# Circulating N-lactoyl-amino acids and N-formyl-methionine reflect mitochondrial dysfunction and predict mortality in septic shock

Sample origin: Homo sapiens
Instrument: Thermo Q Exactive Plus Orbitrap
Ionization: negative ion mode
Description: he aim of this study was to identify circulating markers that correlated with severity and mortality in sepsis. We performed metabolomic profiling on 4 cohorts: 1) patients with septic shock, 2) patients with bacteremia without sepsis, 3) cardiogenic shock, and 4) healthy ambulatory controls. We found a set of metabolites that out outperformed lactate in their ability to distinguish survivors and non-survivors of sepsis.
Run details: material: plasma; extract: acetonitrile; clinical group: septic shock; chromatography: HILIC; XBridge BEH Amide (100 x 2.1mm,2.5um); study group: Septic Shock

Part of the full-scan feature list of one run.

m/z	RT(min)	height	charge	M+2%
126.905	5.30	1.1e5	-	-
99.020	5.30	1.0e5	-	-
251.077	5.32	8.0e5	1	-
252.018	5.32	7.4e5	-	-
211.028	5.32	6.0e5	-	-
329.099	5.32	5.3e5	-	-
322.083	5.32	3.4e5	-	-
167.091	5.32	2.5e5	-	-
293.114	5.32	2.3e5	-	-
94.981	5.32	2.1e5	-	-
166.995	5.32	1.7e5	-	-
134.895	5.32	1.5e5	-	-
328.103	5.32	1.0e5	-	-
199.170	5.32	9.3e4	-	-
275.054	5.32	8.4e4	-	-
100.004	5.32	7.4e4	-	-
209.067	5.32	7.4e4	-	-
82.030	5.32	7.2e4	-	-
213.077	5.32	6.9e4	-	-
149.050	5.32	4.7e4	-	-
148.041	5.32	3.0e4	-	-
211.001	5.34	3.1e5	-	-
529.250	5.34	2.3e5	-	-
563.015	5.34	1.7e5	-	-
224.980	5.34	1.2e5	-	-
337.095	5.34	7.1e4	-	-
379.146	5.36	8.3e5	-	-
160.062	5.36	4.2e5	-	-
359.120	5.36	4.1e5	-	-
88.041	5.36	3.7e5	-	-
157.062	5.36	3.7e5	-	-
365.140	5.36	3.3e5	-	-
117.019	5.36	3.2e5	-	-
215.092	5.36	3.0e5	-	-
264.998	5.36	2.8e5	-	-
135.036	5.36	2.4e5	-	-
359.099	5.36	2.0e5	-	-
102.020	5.36	1.1e5	-	-
90.010	5.36	6.6e4	-	-
134.036	5.36	3.8e4	-	-
